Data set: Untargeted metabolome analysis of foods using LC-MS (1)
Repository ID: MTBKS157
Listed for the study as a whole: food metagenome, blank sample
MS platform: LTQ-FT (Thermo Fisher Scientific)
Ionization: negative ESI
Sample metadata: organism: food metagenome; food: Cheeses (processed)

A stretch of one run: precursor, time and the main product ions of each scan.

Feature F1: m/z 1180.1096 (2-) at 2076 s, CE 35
data <- data.frame(Mz = c(597.645, 814.862, 888.998, 1025.669, 1034.118, 1135.676, 1161.463, 1162.617, 1534.706, 1891.387, 1914.726, 1937.247, 1938.352, 1974.647, 1975.404, 1981.186, 1983.696, 1992.512),
  int = c(73, 59, 86, 36, 100, 36, 38, 47, 27, 16, 35, 47, 52, 17, 35, 26, 18, 22))

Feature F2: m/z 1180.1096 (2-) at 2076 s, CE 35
data <- data.frame(Mz = c(430.156, 523.362, 858.388, 924.398, 989.139, 1018.510, 1034.878, 1060.927, 1082.517, 1136.943, 1142.356, 1157.347, 1162.593, 1957.215, 1997.179),
  int = c(5, 15, 26, 10, 19, 12, 24, 6, 10, 37, 22, 13, 22, 100, 50))

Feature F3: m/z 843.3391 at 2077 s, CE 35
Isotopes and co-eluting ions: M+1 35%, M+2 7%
data <- data.frame(Mz = c(455.264, 467.278, 595.314, 781.398, 782.487, 799.413, 800.394, 807.417, 825.423, 826.399),
  int = c(4, 5, 4, 19, 8, 40, 12, 8, 100, 35))

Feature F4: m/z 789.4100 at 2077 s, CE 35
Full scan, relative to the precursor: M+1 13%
data <- data.frame(Mz = c(398.276, 613.416, 614.404, 615.386, 746.395, 747.472, 753.440, 754.523, 770.622, 771.503, 772.484),
  int = c(5, 8, 19, 7, 12, 6, 11, 7, 32, 100, 44))

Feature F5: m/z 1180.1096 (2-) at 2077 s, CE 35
data <- data.frame(Mz = c(1056.247, 1163.450, 1984.793),
  int = c(4, 5, 100))

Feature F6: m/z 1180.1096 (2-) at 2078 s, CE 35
data <- data.frame(Mz = c(1992.454, 1998.344),
  int = c(31, 100))

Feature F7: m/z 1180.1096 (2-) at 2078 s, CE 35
data <- data.frame(Mz = c(888.986, 1017.651, 1018.660, 1032.556, 1034.626, 1035.476, 1083.782, 1109.467, 1162.679, 1166.329, 1799.799, 1876.778, 1925.061, 1957.128, 1966.935, 1967.853, 1983.690, 1997.892),
  int = c(64, 19, 16, 40, 37, 100, 60, 17, 46, 24, 26, 22, 31, 20, 18, 26, 19, 15))

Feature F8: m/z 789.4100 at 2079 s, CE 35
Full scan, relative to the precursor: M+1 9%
data <- data.frame(Mz = c(398.354, 613.461, 614.435, 615.396, 746.414, 747.600, 753.271, 754.497, 770.365, 771.472, 772.548),
  int = c(5, 5, 17, 13, 11, 10, 12, 12, 14, 100, 85))

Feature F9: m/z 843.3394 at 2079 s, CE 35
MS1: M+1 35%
data <- data.frame(Mz = c(467.252, 595.312, 781.404, 782.361, 799.396, 800.454, 807.327, 808.517, 825.379, 826.379),
  int = c(5, 5, 20, 11, 42, 18, 8, 5, 100, 46))

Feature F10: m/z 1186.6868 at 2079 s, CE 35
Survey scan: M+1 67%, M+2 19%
data <- data.frame(Mz = c(617.343, 764.270, 788.540, 860.507, 943.076, 960.548, 1020.852, 1022.099, 1088.536, 1106.335, 1123.659, 1124.703, 1141.620, 1142.429, 1155.428, 1163.879, 1166.085, 1168.858),
  int = c(13, 10, 16, 15, 12, 7, 11, 8, 6, 17, 12, 9, 100, 14, 14, 53, 15, 22))

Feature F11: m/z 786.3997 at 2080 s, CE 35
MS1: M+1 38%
data <- data.frame(Mz = c(397.270, 612.428, 744.539, 750.927, 751.552, 768.437, 769.536),
  int = c(10, 22, 11, 4, 11, 20, 100))

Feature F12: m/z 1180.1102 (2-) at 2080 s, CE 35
data <- data.frame(Mz = c(565.650, 726.415, 810.603, 889.394, 980.204, 1035.400, 1052.846, 1056.785, 1077.426, 1119.760, 1136.654, 1141.346, 1150.683, 1162.844, 1164.206, 1165.976, 1985.197, 1990.498),
  int = c(14, 42, 13, 27, 25, 100, 45, 19, 16, 14, 14, 30, 17, 14, 58, 27, 15, 16))

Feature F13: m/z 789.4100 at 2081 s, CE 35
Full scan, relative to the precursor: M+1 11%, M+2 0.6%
data <- data.frame(Mz = c(398.325, 399.231, 613.441, 614.422, 615.496, 746.554, 747.517, 753.405, 754.388, 770.485, 771.472, 772.491),
  int = c(5, 5, 7, 17, 10, 12, 9, 13, 11, 14, 100, 74))

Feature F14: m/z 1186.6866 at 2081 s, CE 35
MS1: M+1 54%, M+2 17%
data <- data.frame(Mz = c(458.265, 703.230, 754.310, 860.152, 945.102, 955.908, 968.686, 997.400, 1006.510, 1012.626, 1021.527, 1108.930, 1124.275, 1126.802, 1141.725, 1164.375, 1167.926, 1169.520),
  int = c(21, 45, 57, 18, 22, 39, 29, 44, 47, 62, 25, 25, 19, 21, 100, 42, 26, 28))

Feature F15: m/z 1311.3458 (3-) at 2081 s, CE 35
data <- data.frame(Mz = c(1149.451, 1213.311, 1293.570, 1472.034, 1855.019, 1897.124, 1928.884, 1935.911, 1937.013, 1941.000, 1944.726, 1979.849, 1985.022, 1986.206, 1988.905, 1994.681),
  int = c(5, 10, 5, 12, 6, 5, 4, 5, 23, 5, 9, 9, 5, 10, 100, 13))

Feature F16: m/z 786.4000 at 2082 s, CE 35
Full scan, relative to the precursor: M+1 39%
data <- data.frame(Mz = c(397.324, 612.423, 744.503, 751.482, 768.429, 769.418),
  int = c(9, 20, 12, 12, 18, 100))

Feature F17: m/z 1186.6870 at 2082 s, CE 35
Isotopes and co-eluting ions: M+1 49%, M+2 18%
data <- data.frame(Mz = c(489.695, 588.588, 638.331, 770.657, 904.754, 951.118, 961.349, 1005.123, 1035.086, 1079.014, 1082.703, 1106.733, 1125.914, 1141.597, 1142.798, 1157.257, 1159.604, 1168.682),
  int = c(7, 9, 10, 12, 8, 14, 8, 20, 7, 7, 21, 8, 12, 100, 11, 11, 11, 46))

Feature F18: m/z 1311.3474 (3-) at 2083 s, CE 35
data <- data.frame(Mz = c(595.666, 873.318, 1858.628, 1893.675, 1933.194, 1935.765, 1976.090, 1976.960, 1989.678, 1991.852, 1994.301, 1995.291, 1996.913, 1999.813),
  int = c(100, 86, 25, 43, 25, 18, 65, 73, 28, 59, 48, 29, 78, 86))

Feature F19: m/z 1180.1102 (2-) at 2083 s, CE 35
data <- data.frame(Mz = c(925.367, 954.727, 1019.515, 1035.494, 1036.215, 1050.602, 1083.627, 1094.744, 1133.902, 1138.682, 1163.453, 1166.272, 1167.117, 1914.280, 1930.381, 1957.206, 1975.475, 1976.104),
  int = c(18, 49, 44, 47, 94, 21, 24, 30, 27, 17, 39, 37, 32, 31, 56, 19, 21, 100))

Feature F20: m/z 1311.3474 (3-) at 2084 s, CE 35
data <- data.frame(Mz = c(1952.832, 1963.083, 1988.917),
  int = c(7, 100, 45))

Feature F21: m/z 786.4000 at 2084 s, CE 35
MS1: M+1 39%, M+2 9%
data <- data.frame(Mz = c(397.334, 526.303, 612.451, 744.500, 751.464, 768.638, 769.467),
  int = c(7, 5, 20, 13, 14, 27, 100))

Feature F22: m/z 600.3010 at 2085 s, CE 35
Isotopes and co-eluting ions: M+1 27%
data <- data.frame(Mz = c(224.066, 226.067, 355.168, 372.264, 373.225, 453.333, 469.221, 565.361, 582.327, 583.313),
  int = c(40, 6, 87, 22, 10, 4, 48, 4, 33, 100))

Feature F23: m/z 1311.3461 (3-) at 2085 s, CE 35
data <- data.frame(Mz = c(1998.852),
  int = c(100))

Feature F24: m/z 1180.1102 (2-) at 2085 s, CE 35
data <- data.frame(Mz = c(662.599, 721.334, 767.484, 768.350, 890.025, 1035.949, 1061.863, 1065.694, 1091.691, 1136.664, 1163.484, 1164.617, 1672.941, 1861.234, 1946.903, 1956.965, 1971.980, 1988.392),
  int = c(12, 11, 17, 12, 43, 100, 9, 28, 11, 8, 49, 29, 13, 12, 16, 21, 63, 33))

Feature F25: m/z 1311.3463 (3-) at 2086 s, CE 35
data <- data.frame(Mz = c(583.460, 622.412, 860.574, 925.354, 1086.921, 1213.781, 1262.719, 1716.439, 1725.550, 1869.054, 1879.975, 1927.034, 1959.165, 1989.872),
  int = c(20, 100, 49, 24, 84, 30, 74, 15, 40, 46, 13, 12, 15, 31))

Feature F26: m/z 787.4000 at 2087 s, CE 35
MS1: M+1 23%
data <- data.frame(Mz = c(397.267, 526.292, 612.413, 613.428, 744.465, 745.568, 751.466, 752.499, 768.617, 769.501, 770.437),
  int = c(9, 4, 20, 7, 10, 5, 12, 5, 22, 100, 34))

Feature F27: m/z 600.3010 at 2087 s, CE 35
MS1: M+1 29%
data <- data.frame(Mz = c(224.063, 226.166, 242.097, 355.273, 372.234, 373.296, 469.232, 582.312, 583.404),
  int = c(39, 5, 4, 90, 19, 8, 41, 35, 100))

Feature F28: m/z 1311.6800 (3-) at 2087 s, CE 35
data <- data.frame(Mz = c(921.903, 954.787, 1148.609, 1151.558, 1157.656, 1195.471, 1212.519, 1220.663, 1223.898, 1229.800, 1267.634, 1274.355, 1281.416, 1292.936, 1936.707, 1939.865, 1971.399, 1988.070),
  int = c(6, 7, 10, 15, 7, 6, 8, 10, 11, 100, 10, 16, 6, 6, 13, 6, 8, 8))

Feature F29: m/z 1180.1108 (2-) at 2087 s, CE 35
data <- data.frame(Mz = c(1108.619, 1967.733, 1988.836, 1995.701, 1998.978),
  int = c(4, 5, 5, 7, 100))

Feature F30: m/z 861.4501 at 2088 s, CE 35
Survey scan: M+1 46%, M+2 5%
data <- data.frame(Mz = c(447.256, 543.497, 560.375, 612.462, 617.476, 629.539, 630.487, 635.409, 647.435, 665.395, 813.450, 819.433, 825.481, 831.498, 843.413, 844.560),
  int = c(5, 6, 79, 7, 32, 6, 14, 18, 32, 50, 64, 17, 8, 100, 66, 10))

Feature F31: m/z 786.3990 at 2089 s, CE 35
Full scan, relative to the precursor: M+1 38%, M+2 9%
data <- data.frame(Mz = c(370.296, 397.308, 612.363, 613.463, 744.466, 745.458, 751.429, 752.458, 768.743, 769.428, 770.542),
  int = c(4, 8, 19, 7, 13, 9, 15, 11, 25, 100, 56))

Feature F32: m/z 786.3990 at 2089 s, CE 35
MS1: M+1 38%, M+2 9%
data <- data.frame(Mz = c(398.330, 612.574, 613.428, 614.422, 745.486, 746.472, 752.473, 753.400, 769.663, 770.488, 771.428),
  int = c(6, 7, 15, 13, 8, 14, 12, 12, 20, 100, 91))

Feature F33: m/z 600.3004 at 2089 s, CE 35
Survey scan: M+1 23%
data <- data.frame(Mz = c(224.146, 226.094, 338.186, 355.163, 372.311, 373.236, 453.276, 469.225, 582.281, 583.393),
  int = c(38, 7, 4, 85, 20, 14, 5, 49, 35, 100))

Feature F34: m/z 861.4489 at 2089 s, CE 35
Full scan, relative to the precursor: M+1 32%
data <- data.frame(Mz = c(518.431, 543.415, 560.368, 612.401, 617.417, 629.364, 630.505, 635.406, 647.446, 665.385, 813.467, 819.541, 825.543, 831.498, 843.450, 844.541),
  int = c(6, 7, 82, 6, 29, 8, 18, 17, 33, 56, 58, 19, 6, 100, 73, 12))

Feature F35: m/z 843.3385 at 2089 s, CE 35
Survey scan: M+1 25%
data <- data.frame(Mz = c(467.369, 595.260, 763.364, 781.381, 799.350, 807.360, 825.325),
  int = c(5, 4, 5, 24, 34, 9, 100))

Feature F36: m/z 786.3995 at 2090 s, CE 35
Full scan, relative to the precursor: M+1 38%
data <- data.frame(Mz = c(397.268, 612.426, 613.501, 744.460, 745.562, 751.535, 752.582, 768.743, 769.506, 770.532),
  int = c(11, 21, 5, 12, 5, 12, 4, 30, 100, 41))

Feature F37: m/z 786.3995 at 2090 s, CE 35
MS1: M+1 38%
data <- data.frame(Mz = c(398.305, 612.351, 613.412, 745.405, 752.490, 753.536, 769.474, 770.477, 771.409),
  int = c(4, 5, 16, 10, 12, 5, 19, 100, 28))

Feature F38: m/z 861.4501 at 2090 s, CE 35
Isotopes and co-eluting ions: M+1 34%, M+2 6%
data <- data.frame(Mz = c(404.313, 543.460, 560.457, 612.414, 617.480, 629.393, 630.460, 635.464, 647.381, 665.410, 813.461, 819.582, 825.497, 831.502, 843.468, 844.419),
  int = c(5, 10, 98, 6, 34, 6, 16, 20, 31, 62, 74, 19, 5, 100, 76, 13))

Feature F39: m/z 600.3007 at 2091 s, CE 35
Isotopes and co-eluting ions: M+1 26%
data <- data.frame(Mz = c(224.089, 225.167, 226.103, 242.151, 338.217, 355.202, 356.302, 372.283, 373.279, 469.263, 470.297, 566.486, 582.316, 583.333, 584.389),
  int = c(33, 5, 5, 5, 5, 82, 13, 17, 14, 44, 7, 5, 36, 100, 20))

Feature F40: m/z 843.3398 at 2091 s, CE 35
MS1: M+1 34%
data <- data.frame(Mz = c(467.243, 595.426, 613.359, 781.417, 799.347, 807.286, 825.388),
  int = c(6, 5, 4, 21, 33, 7, 100))

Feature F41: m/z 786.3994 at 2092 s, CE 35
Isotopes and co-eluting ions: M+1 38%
data <- data.frame(Mz = c(397.261, 398.265, 613.382, 614.439, 745.465, 746.477, 752.446, 753.503, 769.406, 770.447, 771.467),
  int = c(4, 5, 15, 5, 9, 5, 11, 5, 17, 100, 31))

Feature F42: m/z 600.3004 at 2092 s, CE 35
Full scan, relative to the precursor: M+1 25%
data <- data.frame(Mz = c(224.055, 226.089, 338.186, 355.191, 356.199, 372.304, 373.319, 469.259, 470.318, 565.370, 566.271, 582.314, 583.347, 584.456),
  int = c(29, 4, 5, 78, 14, 18, 10, 42, 8, 5, 5, 31, 100, 22))

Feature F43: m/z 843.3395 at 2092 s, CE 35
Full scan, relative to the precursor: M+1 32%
data <- data.frame(Mz = c(369.252, 467.321, 595.296, 612.381, 781.410, 799.378, 801.514, 807.282, 825.370, 826.430),
  int = c(5, 4, 6, 6, 24, 38, 4, 11, 100, 6))

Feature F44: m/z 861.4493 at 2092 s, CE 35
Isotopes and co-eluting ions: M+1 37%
data <- data.frame(Mz = c(560.433, 561.377, 617.422, 618.542, 630.368, 635.438, 647.404, 648.394, 665.452, 666.515, 813.503, 814.520, 819.534, 820.591, 831.491, 832.493, 843.451, 844.487),
  int = c(89, 29, 32, 14, 24, 21, 41, 14, 79, 23, 73, 32, 23, 10, 100, 45, 88, 45))

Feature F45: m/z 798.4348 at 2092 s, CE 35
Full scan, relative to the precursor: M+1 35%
data <- data.frame(Mz = c(669.500, 724.502, 733.573, 734.492, 736.529, 738.604, 754.475, 756.522, 763.007, 763.622, 768.551, 780.442, 781.575),
  int = c(7, 22, 7, 4, 8, 8, 100, 15, 4, 5, 49, 88, 11))

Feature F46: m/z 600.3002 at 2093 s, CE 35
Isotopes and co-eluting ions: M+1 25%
data <- data.frame(Mz = c(224.057, 225.050, 226.212, 355.216, 356.349, 372.278, 373.224, 469.228, 470.265, 566.450, 582.373, 583.354, 584.417),
  int = c(33, 4, 5, 85, 16, 14, 12, 42, 10, 5, 35, 100, 27))

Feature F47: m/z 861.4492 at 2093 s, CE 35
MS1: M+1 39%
data <- data.frame(Mz = c(560.412, 561.524, 617.434, 618.439, 630.426, 635.426, 647.426, 648.390, 665.442, 666.452, 813.494, 814.458, 819.507, 820.486, 831.472, 832.455, 843.486, 844.527),
  int = c(100, 24, 33, 14, 25, 16, 44, 15, 75, 21, 74, 33, 15, 11, 98, 45, 83, 43))

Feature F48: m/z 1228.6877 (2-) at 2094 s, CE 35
data <- data.frame(Mz = c(468.326, 923.463, 924.559, 969.692, 1058.407, 1102.364, 1151.012, 1199.065, 1207.951, 1211.459, 1212.130, 1515.807, 1516.915, 1873.932, 1875.061, 1953.964, 1970.990, 1972.045),
  int = c(38, 85, 28, 55, 56, 65, 49, 23, 85, 81, 24, 82, 31, 39, 38, 21, 98, 100))

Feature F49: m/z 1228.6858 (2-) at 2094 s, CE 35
data <- data.frame(Mz = c(468.283, 923.506, 924.546, 969.715, 1058.130, 1102.494, 1107.023, 1150.853, 1208.106, 1211.401, 1212.145, 1515.813, 1516.848, 1874.015, 1875.031, 1970.999, 1972.040, 1973.036),
  int = c(50, 85, 36, 50, 29, 49, 35, 26, 66, 62, 38, 48, 48, 32, 38, 100, 99, 40))

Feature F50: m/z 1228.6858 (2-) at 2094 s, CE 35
data <- data.frame(Mz = c(468.398, 923.472, 969.707, 1058.034, 1102.229, 1150.626, 1163.219, 1198.813, 1207.674, 1211.067, 1211.722, 1515.734, 1874.041, 1946.873, 1953.950, 1970.981, 1972.008, 1998.449),
  int = c(28, 51, 40, 15, 36, 16, 19, 13, 45, 37, 35, 51, 39, 34, 16, 100, 23, 30))

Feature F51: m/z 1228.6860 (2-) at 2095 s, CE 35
data <- data.frame(Mz = c(468.303, 923.501, 924.667, 969.690, 1058.290, 1102.267, 1151.335, 1163.156, 1163.819, 1207.925, 1211.421, 1212.266, 1515.787, 1516.868, 1873.952, 1875.070, 1970.956, 1971.969),
  int = c(31, 67, 24, 52, 28, 44, 14, 19, 16, 100, 59, 28, 48, 22, 29, 30, 80, 69))

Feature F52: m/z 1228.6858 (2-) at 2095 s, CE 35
data <- data.frame(Mz = c(468.261, 923.539, 969.647, 992.633, 1058.174, 1102.132, 1106.666, 1150.640, 1154.380, 1163.135, 1198.972, 1207.658, 1211.519, 1515.860, 1873.964, 1953.934, 1971.026, 1972.114),
  int = c(21, 54, 31, 10, 22, 19, 12, 18, 11, 16, 10, 38, 51, 38, 32, 12, 100, 10))

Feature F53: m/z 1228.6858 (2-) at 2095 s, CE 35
data <- data.frame(Mz = c(468.249, 923.539, 969.536, 970.284, 1058.377, 1102.963, 1150.942, 1208.011, 1208.949, 1211.466, 1212.432, 1515.762, 1516.794, 1874.026, 1875.077, 1971.051, 1972.003, 1973.053),
  int = c(46, 62, 29, 60, 37, 42, 36, 88, 27, 100, 54, 57, 49, 48, 46, 98, 94, 44))

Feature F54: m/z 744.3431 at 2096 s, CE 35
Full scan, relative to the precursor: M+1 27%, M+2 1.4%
data <- data.frame(Mz = c(484.214, 597.392, 598.442, 708.375, 709.526, 725.352, 726.399),
  int = c(4, 5, 4, 11, 4, 12, 100))

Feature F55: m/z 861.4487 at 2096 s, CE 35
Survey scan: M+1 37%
data <- data.frame(Mz = c(560.417, 561.472, 617.408, 618.419, 630.388, 635.442, 647.457, 648.515, 665.450, 666.549, 813.488, 814.495, 819.495, 820.549, 831.509, 832.479, 843.458, 844.535),
  int = c(98, 26, 33, 12, 22, 21, 39, 11, 74, 22, 73, 35, 21, 12, 100, 47, 85, 45))

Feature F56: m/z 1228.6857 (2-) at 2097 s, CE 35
data <- data.frame(Mz = c(468.384, 923.543, 969.834, 1058.442, 1102.359, 1151.010, 1154.739, 1198.987, 1207.963, 1211.071, 1211.883, 1515.782, 1516.957, 1873.972, 1875.013, 1953.991, 1971.052, 1971.986),
  int = c(29, 68, 54, 42, 59, 25, 16, 16, 84, 31, 54, 51, 22, 37, 23, 20, 100, 72))

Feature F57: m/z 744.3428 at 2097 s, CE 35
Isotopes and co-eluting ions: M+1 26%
data <- data.frame(Mz = c(484.364, 597.409, 708.453, 709.388, 725.378, 726.376),
  int = c(5, 7, 8, 6, 34, 100))

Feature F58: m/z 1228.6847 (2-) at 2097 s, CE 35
data <- data.frame(Mz = c(468.290, 923.504, 961.154, 969.696, 992.736, 1058.214, 1102.202, 1106.601, 1150.734, 1163.177, 1198.685, 1207.767, 1211.370, 1515.762, 1874.012, 1954.034, 1971.017, 1972.110),
  int = c(26, 58, 12, 37, 12, 18, 26, 13, 21, 26, 14, 54, 55, 39, 32, 11, 100, 22))

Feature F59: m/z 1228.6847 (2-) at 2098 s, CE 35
data <- data.frame(Mz = c(468.309, 923.509, 924.614, 969.574, 970.292, 1058.441, 1102.787, 1163.505, 1208.031, 1211.378, 1212.244, 1515.793, 1516.784, 1873.990, 1875.071, 1970.919, 1972.031, 1973.111),
  int = c(45, 83, 34, 45, 41, 31, 36, 35, 67, 69, 52, 63, 52, 30, 42, 79, 100, 36))

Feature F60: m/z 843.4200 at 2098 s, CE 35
data <- data.frame(Mz = c(467.216, 595.293, 781.370, 799.460, 807.381, 825.327),
  int = c(5, 5, 23, 39, 9, 100))

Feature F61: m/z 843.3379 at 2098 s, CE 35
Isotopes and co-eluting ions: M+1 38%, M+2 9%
data <- data.frame(Mz = c(369.339, 467.341, 595.270, 613.440, 781.330, 782.376, 799.413, 800.384, 807.292, 825.387, 826.376),
  int = c(4, 4, 6, 5, 19, 8, 35, 13, 6, 100, 42))

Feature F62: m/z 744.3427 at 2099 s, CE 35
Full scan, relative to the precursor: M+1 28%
data <- data.frame(Mz = c(484.277, 597.388, 708.392, 709.309, 725.503, 726.410),
  int = c(5, 4, 9, 7, 25, 100))

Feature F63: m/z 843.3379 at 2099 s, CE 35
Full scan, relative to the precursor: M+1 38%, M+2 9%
data <- data.frame(Mz = c(596.378, 613.461, 781.677, 782.406, 783.462, 800.348, 801.371, 808.340, 809.381, 826.396, 827.424),
  int = c(4, 5, 4, 17, 10, 37, 17, 7, 5, 100, 61))

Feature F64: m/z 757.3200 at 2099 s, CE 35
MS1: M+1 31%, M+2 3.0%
data <- data.frame(Mz = c(669.417, 713.346),
  int = c(18, 100))

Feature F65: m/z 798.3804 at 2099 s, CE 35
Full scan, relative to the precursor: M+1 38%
data <- data.frame(Mz = c(669.423, 733.469, 738.500, 754.540, 756.440, 763.451, 780.414, 781.419),
  int = c(10, 4, 11, 5, 24, 13, 100, 19))

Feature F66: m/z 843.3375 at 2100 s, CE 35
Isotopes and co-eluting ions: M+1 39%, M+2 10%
data <- data.frame(Mz = c(467.272, 595.281, 613.396, 781.407, 782.400, 799.364, 800.413, 807.352, 808.388, 825.380, 826.342),
  int = c(5, 5, 5, 19, 8, 39, 14, 7, 5, 100, 41))

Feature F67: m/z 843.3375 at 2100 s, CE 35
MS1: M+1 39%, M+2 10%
data <- data.frame(Mz = c(468.334, 782.415, 783.423, 800.416, 801.456, 808.374, 826.368, 827.361),
  int = c(4, 18, 6, 34, 11, 8, 100, 30))

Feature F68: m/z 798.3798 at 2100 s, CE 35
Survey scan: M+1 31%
data <- data.frame(Mz = c(669.452, 738.420, 756.443, 763.508, 780.421, 781.417),
  int = c(10, 13, 23, 13, 100, 17))

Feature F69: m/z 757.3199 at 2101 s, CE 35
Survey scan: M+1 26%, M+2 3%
data <- data.frame(Mz = c(669.359, 713.331, 739.366),
  int = c(19, 100, 5))

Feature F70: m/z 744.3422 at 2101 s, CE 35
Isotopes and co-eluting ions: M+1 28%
data <- data.frame(Mz = c(709.502, 710.396, 726.428, 727.417),
  int = c(9, 4, 32, 100))

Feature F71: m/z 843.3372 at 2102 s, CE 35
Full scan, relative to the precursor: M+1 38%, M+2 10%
data <- data.frame(Mz = c(369.282, 467.239, 595.300, 781.356, 782.485, 799.387, 800.464, 807.365, 825.388, 826.375),
  int = c(4, 4, 5, 19, 8, 42, 13, 8, 100, 35))

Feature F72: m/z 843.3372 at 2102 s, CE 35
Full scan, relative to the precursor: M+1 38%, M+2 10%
data <- data.frame(Mz = c(782.456, 783.393, 800.433, 801.425, 808.339, 826.385, 827.365),
  int = c(16, 6, 37, 12, 9, 100, 41))

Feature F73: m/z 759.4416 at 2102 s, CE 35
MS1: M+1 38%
data <- data.frame(Mz = c(241.207, 258.118, 336.277, 354.279, 421.390, 517.345, 532.448, 549.361, 646.545, 671.495, 713.756, 714.437, 715.453, 741.523),
  int = c(4, 6, 8, 67, 10, 6, 32, 41, 11, 5, 5, 19, 29, 100))

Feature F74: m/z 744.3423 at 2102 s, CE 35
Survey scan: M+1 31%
data <- data.frame(Mz = c(708.451, 709.382, 710.499, 726.424, 727.400),
  int = c(6, 11, 5, 88, 100))
